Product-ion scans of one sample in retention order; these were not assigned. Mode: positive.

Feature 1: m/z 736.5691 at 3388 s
184.0721;100% 185.0756;25% 186.0764;10%

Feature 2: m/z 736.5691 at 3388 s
183.9686;100% 184.9727;30% 185.9644;13%

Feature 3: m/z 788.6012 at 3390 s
184.0315;100% 184.9968;30% 186.0254;11%

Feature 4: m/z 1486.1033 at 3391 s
577.6007;18% 627.5457;17% 650.4365;11% 676.8147;10% 718.5416;79% 720.9169;12% 724.5547;7% 732.6753;18% 736.7712;6% 751.6277;5% 752.7521;8% 760.6484;10% 767.5110;16% 768.5948;100% 770.6836;14% 780.4971;8% 911.6968;7% 1427.1726;12% 1468.0577;5%

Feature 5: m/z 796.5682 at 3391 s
183.9808;26% 627.5171;17% 653.5610;8% 654.5778;12% 655.5580;100%

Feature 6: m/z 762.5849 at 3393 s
184.0391;100% 185.0276;28% 186.0292;10%

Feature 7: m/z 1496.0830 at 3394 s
628.7688;6% 706.6073;5% 708.6646;4% 709.5519;10% 734.6314;50% 735.5682;91% 736.6204;31% 748.6658;100% 749.7057;5% 750.6699;9% 760.6868;55% 761.6650;50% 762.6532;65% 770.6325;4% 775.9025;15% 788.6282;7% 918.6716;5% 945.8539;5% 1437.0981;6%

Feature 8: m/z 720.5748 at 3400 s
184.0720;100% 185.0756;23% 186.0763;11%

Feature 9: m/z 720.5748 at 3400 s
184.0619;100% 185.0272;27% 186.0444;13% 479.3430;4%

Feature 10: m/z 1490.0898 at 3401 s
603.6749;64% 604.5541;100% 605.5286;30% 703.9851;52% 704.6460;53% 718.6164;70% 719.6616;32% 720.6186;26% 730.7638;20% 732.7161;42% 744.5875;78% 745.5310;52% 746.5717;67% 771.0311;45% 771.8024;70% 772.5886;67% 784.5277;26% 785.6620;24% 786.7444;80% 787.5886;27% 954.8612;30% 970.6439;44%

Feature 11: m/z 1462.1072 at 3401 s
603.6620;22% 676.7122;42% 718.7811;50% 732.5640;7% 742.8896;18% 744.5092;100% 755.7520;6% 758.7833;18% 776.3607;24% 786.6599;10% 812.8210;9% 858.7145;7% 859.8330;8% 944.8978;17% 970.5789;5% 1321.0127;10% 1416.4011;12%

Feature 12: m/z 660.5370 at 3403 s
95.0851;8% 109.1013;5% 184.0727;9% 263.2346;6% 305.2455;100% 306.2487;92% 337.2713;32% 338.2749;44% 379.2810;29% 380.2851;33% 397.2957;5% 642.5070;7%

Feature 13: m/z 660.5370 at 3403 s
305.2218;15% 306.2018;14% 337.2798;24% 338.2612;32% 339.2797;15% 340.3287;4% 361.2704;4% 362.3609;5% 379.3348;11% 380.2636;11% 625.6045;12% 642.6109;22% 643.5615;100%

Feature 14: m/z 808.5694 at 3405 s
146.9809;57% 184.0722;100% 603.5310;26% 625.5128;94% 749.5049;51% 808.5771;31%

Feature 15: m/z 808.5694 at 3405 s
184.0386;10% 625.5298;19% 749.5247;100%

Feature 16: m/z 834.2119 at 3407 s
184.0179;94% 207.0614;4% 222.9599;5% 266.9205;21% 281.0582;13% 340.9752;23% 355.0157;55% 371.0611;92% 429.0595;68% 445.0445;57% 447.0424;11% 650.6566;4% 651.5925;15% 773.7993;6% 774.5485;47% 775.5370;100%

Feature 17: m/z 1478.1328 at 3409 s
718.5507;88% 732.5917;11% 760.5671;100% 774.5826;13% 901.6156;4% 943.7229;7% 1419.0308;6%

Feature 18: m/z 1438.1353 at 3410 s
718.6250;51% 719.6295;100% 720.5946;55% 732.6289;7% 733.6138;16% 734.5763;10% 902.6556;8% 903.7030;5% 1379.1764;7%

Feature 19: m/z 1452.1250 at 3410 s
718.5886;100% 732.6019;14% 733.7578;7% 734.5590;97% 748.5698;16% 901.6082;5% 917.6428;9% 1393.1371;5%

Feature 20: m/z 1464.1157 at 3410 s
678.4762;79% 690.4295;11% 704.6000;15% 706.4458;16% 718.6703;90% 719.6447;66% 720.6550;15% 724.5978;13% 732.6232;14% 733.7513;17% 734.7560;15% 745.6676;31% 746.6748;90% 758.6589;32% 760.8641;12% 772.7753;9% 786.6623;100% 787.7010;10% 830.8762;9% 890.0883;9% 901.6434;44% 902.5941;21%

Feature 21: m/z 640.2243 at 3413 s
236.9848;100% 311.0321;17% 371.0027;13% 385.0503;8% 459.1006;6% 533.1082;6%

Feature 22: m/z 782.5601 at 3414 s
184.0090;20% 627.5693;26% 641.5583;100% 723.5320;17%

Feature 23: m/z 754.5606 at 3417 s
95.0850;6% 97.1007;4% 121.1005;4% 184.0719;27% 266.2821;6% 267.2857;6% 364.2603;13% 365.2622;16% 366.2654;8% 389.3023;49% 390.3057;100% 391.3089;75% 613.5521;12%

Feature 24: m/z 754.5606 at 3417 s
364.2719;75% 365.2599;100% 366.2362;50% 389.3053;22% 390.3117;48% 391.2754;42% 392.2722;4% 613.5896;69% 695.5110;6% 736.5751;39%

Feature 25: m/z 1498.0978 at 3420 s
603.6456;39% 605.8106;39% 704.6816;53% 718.6779;100% 732.8893;39% 735.7334;45% 736.7294;55% 737.7438;51% 748.4633;65% 749.6608;69% 750.5984;62% 753.4944;49% 761.7831;80% 762.6842;41% 763.7351;83% 764.7686;48% 766.6941;38% 780.6477;100% 794.5925;37% 1104.9921;67% 1438.1360;44% 1439.4294;31%

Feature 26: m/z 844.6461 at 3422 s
184.0130;11% 659.6388;100% 703.5897;28% 786.6888;21% 826.6324;7%

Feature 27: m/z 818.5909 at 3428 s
184.0055;100% 550.3125;14% 633.6235;12% 677.5620;5% 758.4967;8% 759.5450;7% 760.6459;7% 800.5653;5%

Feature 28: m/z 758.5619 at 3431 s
184.0172;100% 294.2697;14% 603.5804;18% 617.6268;6% 758.5537;8%

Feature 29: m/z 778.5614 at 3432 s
184.1236;4% 385.2954;20% 386.2856;37% 387.2730;29% 388.2061;4% 389.3284;36% 390.2732;98% 391.2206;5% 392.3177;71% 393.3082;100% 394.2851;56% 416.2673;6% 637.5824;12% 760.6006;51%

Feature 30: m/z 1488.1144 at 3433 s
718.5701;57% 719.6211;7% 732.7577;5% 733.7698;6% 744.6472;39% 758.6381;6% 768.7375;5% 769.7938;21% 770.6840;100% 771.3384;5% 784.6136;13% 856.6295;5% 901.6316;5% 953.6544;4% 1429.2385;5%

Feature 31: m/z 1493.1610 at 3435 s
718.5784;88% 719.6356;84% 732.7047;11% 733.5725;16% 774.5770;86% 775.6016;100% 786.6206;5% 787.5155;6% 788.6665;13% 789.6748;17% 902.7378;4% 957.6915;5% 958.6334;13% 1434.1624;10%

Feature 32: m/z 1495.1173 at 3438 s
718.6330;14% 719.6274;49% 720.6037;100% 721.6643;69% 733.8384;11% 734.6837;31% 735.6048;34% 749.4872;6% 760.6780;26% 761.5695;29% 774.6502;53% 775.6590;61% 776.7098;39% 777.5844;25% 788.5797;8% 789.6429;15% 790.6991;10% 918.3627;5% 957.7501;8% 958.7051;6% 959.6150;6% 1436.1665;21%

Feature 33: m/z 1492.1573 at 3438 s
718.5505;89% 732.5775;14% 774.6047;100% 786.6609;4% 788.5971;15% 957.6674;9% 1433.1875;5%

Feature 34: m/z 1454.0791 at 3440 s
718.5435;30% 719.6130;43% 720.6526;100% 721.3690;6% 734.5824;62% 735.6451;56% 736.6269;25% 748.6529;19% 750.7705;11% 752.6893;7% 917.8789;5% 919.1796;7% 1395.2996;5%

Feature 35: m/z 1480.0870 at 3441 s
706.6088;14% 718.5855;34% 719.6390;56% 720.5983;100% 732.6016;7% 733.6202;4% 734.6371;28% 735.6633;11% 736.6693;13% 744.6583;9% 745.6740;19% 746.6547;14% 759.8776;11% 760.5698;65% 761.5621;53% 762.5272;32% 774.6006;28% 775.7136;9% 776.6050;4% 943.7312;8% 944.8237;7% 1421.0610;9%

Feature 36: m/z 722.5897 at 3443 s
124.9990;7% 184.0720;100% 185.0756;25% 186.0763;12%

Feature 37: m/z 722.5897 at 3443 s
184.0201;100% 184.9890;34% 186.0033;16%

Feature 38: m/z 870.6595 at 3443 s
184.0658;20% 288.1014;32% 685.5931;98% 729.6559;86% 730.3485;5% 811.6803;13% 812.6132;100% 813.8633;5% 827.6083;5% 852.7321;25%

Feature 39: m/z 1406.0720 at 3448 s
339.3117;18% 340.2295;13% 364.2132;38% 365.2548;28% 462.4282;5% 561.6174;10% 562.6007;23% 563.5397;5% 685.5953;8% 702.5485;69% 703.5228;100% 704.6206;64% 924.9248;10% 925.8252;28% 926.8346;36%

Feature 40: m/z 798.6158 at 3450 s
183.9573;100% 184.9623;27% 185.9657;6% 657.5475;12% 755.4973;32% 780.6086;4%

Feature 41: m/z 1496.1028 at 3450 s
519.5305;7% 537.5109;8% 653.6440;16% 720.7880;13% 721.6299;67% 722.7111;100% 723.7069;31% 736.6220;16% 774.7645;25% 775.8013;52% 776.6415;73% 777.6985;27% 788.7164;7% 789.6384;17% 790.5560;13% 795.6333;16% 806.5480;7% 879.7012;11% 958.7185;19% 1112.6396;8% 1438.2048;19% 1456.1046;10%

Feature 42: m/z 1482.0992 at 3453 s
450.2772;6% 720.7140;100% 721.6689;74% 722.7191;56% 734.8339;23% 735.7119;27% 736.6007;6% 747.2614;12% 748.6931;10% 760.5265;39% 761.6403;84% 762.6322;58% 763.6884;14% 764.6178;5% 775.6531;11% 776.6802;23% 778.5396;4% 944.8171;7% 945.7341;7% 1421.7799;6% 1423.1102;11%

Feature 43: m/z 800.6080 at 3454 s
183.9985;100% 659.6515;11% 757.5167;26%

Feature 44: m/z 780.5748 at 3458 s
364.2698;7% 365.2709;9% 389.3344;5% 390.2930;22% 391.2787;25% 392.2778;11% 416.3176;6% 417.3400;4% 638.8852;5% 639.6052;100% 762.5764;10%

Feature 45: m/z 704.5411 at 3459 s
95.0850;5% 97.1006;5% 109.1007;4% 135.1159;4% 184.0720;62% 185.0759;4% 266.2823;8% 267.2856;9% 339.2871;58% 340.2905;100% 341.2937;63% 364.2591;10% 365.2621;15% 366.2644;8%

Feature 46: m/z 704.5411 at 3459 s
184.0414;4% 339.2905;16% 340.2984;30% 341.2931;22% 364.2852;69% 365.2715;100% 366.2723;60% 391.2777;4% 563.5709;43% 686.5733;30%

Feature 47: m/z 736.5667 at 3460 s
184.0721;100% 185.0756;24% 186.0763;11%

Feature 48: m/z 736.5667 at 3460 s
184.0150;100% 184.9924;28% 185.9552;11%

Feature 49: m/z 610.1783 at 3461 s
149.0439;15% 167.0542;6% 221.0827;25% 239.0932;16% 281.0493;11% 285.0078;33% 299.0596;23% 344.9741;6% 355.0675;100% 400.9818;9% 415.0341;9% 418.9920;8%

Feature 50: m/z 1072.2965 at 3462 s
250.9088;5% 265.0817;4% 266.9534;5% 280.9958;28% 325.0543;9% 341.0068;24% 355.0173;72% 371.1499;8% 415.0904;6% 429.0622;44% 445.0846;18% 503.1289;29% 577.0862;10% 799.4241;5% 1020.5165;5% 1035.6942;5% 1037.1577;100%

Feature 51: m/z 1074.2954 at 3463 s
223.0517;18% 281.0501;46% 282.2126;18% 283.6865;12% 295.1767;9% 326.9669;24% 342.0894;11% 342.9557;8% 355.1024;69% 356.2936;36% 357.1978;20% 429.3132;19% 431.1625;28% 445.2681;14% 503.1281;30% 504.0872;18% 519.1737;9% 579.2113;25% 767.8739;11% 889.9858;10% 1038.3181;55% 1039.3271;100%

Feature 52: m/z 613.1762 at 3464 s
149.0439;32% 167.0544;13% 221.0828;36% 222.0832;18% 223.0793;19% 239.0933;19% 240.0930;18% 282.0502;14% 285.0082;31% 286.0081;32% 287.0047;33% 288.0061;17% 299.0604;21% 300.0604;26% 301.0570;25% 355.0680;42% 356.0685;86% 357.0656;100% 358.0659;91% 403.9822;12% 418.0327;15% 421.9901;16%

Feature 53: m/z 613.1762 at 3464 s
221.9709;5% 281.0582;5% 282.0813;5% 283.0087;7% 355.0128;38% 356.0077;85% 356.9955;98% 357.9925;100% 372.0831;4% 373.1527;6% 374.0420;6% 418.1038;4% 580.1413;16% 596.0538;11%

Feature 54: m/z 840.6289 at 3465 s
184.0283;100% 185.0535;26% 186.0148;10% 655.6008;21%

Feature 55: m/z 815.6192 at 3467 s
124.9991;4% 184.0721;100% 185.0756;32% 186.0763;22%

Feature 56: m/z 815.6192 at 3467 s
184.0318;100% 185.0218;40% 186.0001;24%

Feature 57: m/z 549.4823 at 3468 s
121.0833;3% 123.0284;5% 135.0267;7% 137.0291;5% 149.0486;6% 151.1882;4% 163.0736;3% 211.1165;30% 219.1447;4% 237.1829;12% 239.1538;10% 247.1891;13% 265.1880;56% 285.1983;22% 293.2670;3% 313.2900;8% 321.2246;12% 475.5347;6% 531.5737;3% 549.4783;100%

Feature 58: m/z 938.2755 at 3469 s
149.0441;4% 184.0721;100% 223.0591;4% 237.0776;23% 281.0504;5% 285.0064;11% 288.1331;14% 299.0581;11% 341.0159;11% 355.0668;36% 359.0259;18% 429.0859;4% 744.5169;4%

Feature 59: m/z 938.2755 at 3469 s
266.9326;7% 281.0450;10% 288.1329;6% 341.0373;19% 355.1260;61% 371.0917;16% 429.0583;100% 445.1673;16% 503.2435;18% 519.2012;10% 577.0997;7% 651.2467;7% 889.0634;70% 903.3021;31%

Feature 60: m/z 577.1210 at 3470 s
221.0351;65% 264.3201;10% 281.0873;45% 355.0923;100% 415.1351;41% 489.1215;40% 558.6168;18% 559.7195;31% 560.5518;5%

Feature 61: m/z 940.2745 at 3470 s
267.0746;10% 281.0143;15% 341.0657;12% 343.0740;11% 355.1023;49% 356.1002;18% 357.0657;27% 371.1892;13% 373.1048;9% 429.0148;67% 430.0278;46% 431.0913;63% 445.1878;12% 446.2238;7% 447.2128;13% 503.1476;11% 505.2003;13% 521.1904;8% 890.5448;20% 891.2036;100% 904.2880;7% 905.2581;40%

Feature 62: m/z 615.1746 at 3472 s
223.0653;4% 282.0485;4% 284.0436;5% 355.0852;8% 356.0541;24% 356.9916;55% 358.0391;100% 359.0283;54% 360.0292;47% 374.1626;6% 375.1477;5% 376.1852;5% 582.1915;12% 598.1902;9%

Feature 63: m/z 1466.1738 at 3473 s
719.7133;5% 720.6118;94% 721.6678;6% 734.6355;13% 746.6238;100% 747.5880;9% 760.6444;14% 903.6595;8% 929.6074;8% 1407.0573;7%

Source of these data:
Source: Mus musculus
Study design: Lipidomics of mouse lungs during normal postnatal development, comparing post-natal day 7, day 14 and adult animals. Lipid fractions from a modified Folch extraction were analysed by LC-MS/MS.
This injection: method: LC-MS/MS lipidomics, HSS T3 column, Velos Orbitrap, positive mode; strain: C57BL/6J; material: lung
Dataset: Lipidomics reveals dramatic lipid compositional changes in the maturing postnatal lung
